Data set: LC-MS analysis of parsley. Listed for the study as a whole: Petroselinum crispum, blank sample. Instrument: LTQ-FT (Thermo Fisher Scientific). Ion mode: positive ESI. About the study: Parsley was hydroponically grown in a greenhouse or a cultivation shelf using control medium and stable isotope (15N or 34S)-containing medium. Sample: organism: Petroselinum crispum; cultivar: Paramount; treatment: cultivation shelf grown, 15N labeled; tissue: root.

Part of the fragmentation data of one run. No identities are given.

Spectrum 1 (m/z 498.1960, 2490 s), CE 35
147.0939 24
154.9691 29
301.0902 100
319.0841 49
463.0952 12
479.5082 5
480.3879 9

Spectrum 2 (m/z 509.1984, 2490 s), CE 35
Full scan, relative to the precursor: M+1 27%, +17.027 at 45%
247.2018 14
264.9487 5
282.9966 9
317.1579 6
328.9770 6
345.1920 5
347.2374 4
428.1605 7
444.9637 14
447.1352 9
458.7502 3
463.3995 7
464.3790 3
465.2917 4
473.2691 5
479.2258 11
489.7429 8
491.2670 100
500.2252 9

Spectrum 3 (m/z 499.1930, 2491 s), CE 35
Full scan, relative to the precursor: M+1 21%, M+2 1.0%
147.0509 23
155.0217 26
300.9863 100
302.0673 6
319.0891 46
320.0601 4
463.0088 19
481.1909 9

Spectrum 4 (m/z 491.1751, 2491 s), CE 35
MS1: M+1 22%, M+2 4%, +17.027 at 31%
189.1839 10
225.0096 6
274.1408 7
284.2481 6
305.1784 6
311.2341 7
329.0342 34
333.2711 7
334.1826 17
335.2895 6
336.1267 10
338.2735 10
345.0807 12
358.2260 11
359.2704 65
371.3826 6
375.4475 6
377.1501 6
385.1306 9
398.9987 7
403.2101 14
405.3755 8
409.1426 9
419.9237 11
423.2902 6
427.3734 16
437.1336 10
447.1698 23
454.7279 10
455.5544 18
463.2194 14
472.5717 87
473.3366 100
474.4904 15
478.9291 26
482.7771 33

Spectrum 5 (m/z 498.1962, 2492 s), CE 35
147.0751 31
155.0460 30
283.2087 3
301.0012 100
319.1575 53
336.0732 4
421.4160 3
463.1144 13
480.4366 4

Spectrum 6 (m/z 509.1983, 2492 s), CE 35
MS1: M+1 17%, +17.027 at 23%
247.0202 8
265.0954 4
295.0283 3
303.2804 5
311.1910 3
345.3238 4
347.2296 4
377.7237 4
379.3578 3
427.3913 3
444.2750 9
445.2198 12
447.2039 3
448.3201 4
458.1860 4
463.2565 10
479.2386 7
489.0632 3
490.1352 17
491.1564 100
499.8000 4
500.5516 3

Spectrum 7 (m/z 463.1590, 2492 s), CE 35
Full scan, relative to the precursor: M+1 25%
147.0635 61
155.0403 67
161.0599 3
269.1361 4
283.0975 8
301.0945 100
325.2237 4
444.1181 3
444.8115 3
445.4233 6

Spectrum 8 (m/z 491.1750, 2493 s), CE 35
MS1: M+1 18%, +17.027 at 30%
163.1194 4
221.0731 5
247.2915 10
259.1648 4
279.2752 5
283.1531 7
297.2784 6
314.3217 8
315.2222 3
328.6515 9
329.3470 8
334.2458 17
335.1370 6
341.0690 4
343.2987 10
345.2648 7
353.2901 4
356.2425 4
357.2578 3
359.1628 53
360.1964 8
361.3720 6
400.4378 5
401.3514 6
427.2985 8
431.0896 9
435.6523 5
444.4067 7
445.4361 7
447.3188 6
455.0028 12
463.2316 4
471.3105 9
472.5715 19
473.2990 100
482.5274 6

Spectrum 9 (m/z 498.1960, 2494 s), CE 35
147.0829 26
155.0216 32
283.0614 4
301.1098 100
319.1615 55
463.0128 14
479.2925 5
480.4911 4

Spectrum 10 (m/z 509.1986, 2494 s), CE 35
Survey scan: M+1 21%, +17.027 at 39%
247.1917 13
258.7128 3
264.9070 8
282.8194 4
327.1388 3
345.2995 5
347.2626 4
364.4044 3
401.1769 3
428.0905 3
445.0273 4
463.2545 21
473.2719 10
479.2518 15
490.3726 26
491.3355 100

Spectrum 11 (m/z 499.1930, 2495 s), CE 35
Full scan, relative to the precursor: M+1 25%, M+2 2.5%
147.0757 27
155.0711 26
283.2109 4
300.9897 100
302.0363 8
319.0734 49
320.2318 5
336.9186 3
463.0445 14
481.0690 10

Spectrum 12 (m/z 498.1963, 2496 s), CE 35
147.0177 24
155.0343 28
283.2030 5
301.0255 100
319.0932 54
335.7941 3
463.1422 10
479.3651 6
480.4185 7

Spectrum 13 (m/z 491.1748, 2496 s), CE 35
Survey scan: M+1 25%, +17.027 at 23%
167.1967 4
261.1001 6
271.2549 5
279.1695 7
282.9617 5
289.8610 6
297.1430 6
302.2355 5
311.8892 6
313.3392 5
327.1732 9
329.2475 9
334.2858 6
347.2043 6
351.3019 5
358.2073 4
359.3174 48
365.1614 4
369.3032 5
390.0116 5
403.1653 9
405.4139 9
419.2639 8
425.1935 13
426.3475 7
437.3979 12
444.8590 5
447.3200 14
449.3164 5
455.1052 27
463.3539 9
468.2873 12
472.4915 42
473.3626 100
481.9424 21
482.8593 4

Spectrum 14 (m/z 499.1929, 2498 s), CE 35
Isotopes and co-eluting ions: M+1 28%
147.0882 28
155.0438 26
301.0032 100
302.0399 10
319.1048 53
320.0825 6
462.9531 11
481.2176 12

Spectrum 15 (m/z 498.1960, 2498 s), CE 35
147.0990 29
155.0929 29
283.2171 4
300.9807 100
319.1456 50
335.8034 4
462.7439 9
463.4003 3
479.1148 4
480.7879 6

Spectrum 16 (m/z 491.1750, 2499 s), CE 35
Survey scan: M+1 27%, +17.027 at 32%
189.1503 14
207.0367 8
225.2014 5
232.7890 4
240.7633 4
279.0636 6
280.1252 5
287.2244 4
315.1591 4
323.2083 12
329.2325 7
330.9373 6
333.4077 5
342.2139 4
343.2210 20
359.1704 47
378.7532 7
381.7589 5
395.1539 7
405.2763 5
408.2757 10
409.3044 6
416.4977 14
417.1706 7
418.8282 4
425.1342 15
426.7501 11
429.0586 7
444.9229 9
447.2456 10
454.8982 11
459.1404 10
461.4454 14
472.6598 21
473.3033 100
482.3352 17

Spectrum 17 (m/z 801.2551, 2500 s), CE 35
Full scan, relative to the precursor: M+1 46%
279.1193 6
311.1383 44
323.1894 25
325.1901 9
340.9085 14
523.1046 8
541.2307 11
559.2627 46
560.2803 4
589.0954 6
609.3554 3
735.1052 21
765.0246 100
765.9445 8
783.3373 4

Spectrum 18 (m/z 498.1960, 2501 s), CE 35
146.9981 23
155.0119 30
180.0803 4
283.1334 6
301.0445 100
319.1520 40
462.5312 11
463.3772 3
479.2591 5
480.2758 11
488.8643 3

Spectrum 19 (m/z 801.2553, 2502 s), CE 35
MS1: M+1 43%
279.1816 5
311.1631 32
323.2959 20
325.2752 8
340.9475 12
523.2085 10
541.1933 15
558.7689 8
559.3788 41
589.1651 5
700.5974 3
735.1640 20
764.9713 100
766.0722 4

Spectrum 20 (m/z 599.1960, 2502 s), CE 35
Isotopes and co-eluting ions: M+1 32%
431.2992 4
461.2260 21
479.2781 9
485.3112 7
515.1537 6
527.2444 17
545.3223 12
563.3115 100
581.2285 98

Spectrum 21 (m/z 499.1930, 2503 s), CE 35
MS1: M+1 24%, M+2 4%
147.0815 25
155.0301 29
301.0174 100
302.1297 6
319.1212 49
337.0254 4
445.4068 3
455.3001 5
463.1389 19
480.2280 9
481.3983 26
489.9774 5

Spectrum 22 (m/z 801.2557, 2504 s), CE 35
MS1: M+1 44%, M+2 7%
279.1807 4
291.2599 3
311.2468 37
323.2723 26
325.2281 9
341.0424 17
365.2970 4
523.1910 7
541.2935 15
558.6907 5
559.3173 39
717.2889 3
725.1361 3
734.6469 5
735.2868 23
764.4785 18
765.1123 100
766.0977 6
782.5427 4
783.5818 3

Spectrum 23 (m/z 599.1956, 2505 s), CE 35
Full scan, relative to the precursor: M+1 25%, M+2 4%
461.2617 19
479.2358 7
485.2036 6
515.1332 5
527.1523 10
545.2310 10
563.2673 100
581.1423 96

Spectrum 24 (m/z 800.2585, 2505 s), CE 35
251.2925 4
279.0391 7
291.1088 10
311.2559 35
323.1749 30
325.3113 10
340.8221 10
347.6767 5
387.3909 4
407.1118 3
435.3127 4
470.4139 7
479.5370 3
487.0309 5
529.1428 6
539.3820 4
540.5619 4
541.3730 19
559.2774 30
623.2067 5
637.0480 3
654.5358 4
657.8290 3
666.3924 4
669.2757 3
670.2401 4
699.5486 7
701.8735 5
706.6535 4
718.3248 5
731.3261 4
735.4138 9
764.3591 11
765.0931 100
781.4211 6
782.3823 10

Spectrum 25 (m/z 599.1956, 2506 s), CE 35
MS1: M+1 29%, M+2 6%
461.2300 21
479.1858 10
485.2852 6
515.1640 4
527.2512 12
545.2888 9
563.2113 100
581.1379 90

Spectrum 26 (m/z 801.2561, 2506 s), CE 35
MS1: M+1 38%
279.1591 11
311.2658 38
323.1270 26
325.2953 12
340.9579 15
353.1830 4
523.2950 10
541.2246 17
559.2209 56
571.2903 5
589.0826 4
671.4413 3
735.1523 28
764.5147 24
765.1335 100
766.1558 6
782.7421 4

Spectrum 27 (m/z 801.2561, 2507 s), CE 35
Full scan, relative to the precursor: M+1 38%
247.1672 3
279.1644 4
291.1429 4
311.2220 33
312.1985 4
323.2355 20
324.3814 3
325.3217 4
341.0628 13
435.2500 3
437.1835 3
477.3957 3
523.3690 8
541.2397 13
542.2584 6
559.2495 36
560.2642 16
589.4008 8
653.2392 6
671.5843 3
735.0977 15
736.1352 7
764.4767 11
765.1379 100
766.1273 33
766.8000 4
783.6260 8

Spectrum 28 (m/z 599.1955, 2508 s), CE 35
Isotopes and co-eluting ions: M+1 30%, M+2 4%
461.2689 20
479.1530 8
485.1956 5
515.1241 5
527.2133 12
545.2059 12
563.2591 100
581.1683 83

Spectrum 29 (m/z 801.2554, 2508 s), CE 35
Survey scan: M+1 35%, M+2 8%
279.2159 6
311.1832 26
323.2599 26
325.1505 9
341.0427 9
523.3632 6
541.2305 17
559.2399 47
589.1816 5
653.6044 3
671.3260 4
734.6973 7
735.3091 17
765.1032 100
766.1619 5
783.4824 4

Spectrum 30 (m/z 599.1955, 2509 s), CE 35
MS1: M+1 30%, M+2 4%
461.2050 16
479.2085 9
485.2738 4
515.1242 4
527.1871 8
545.2377 7
563.2817 99
564.3284 8
581.1945 100
582.2146 8
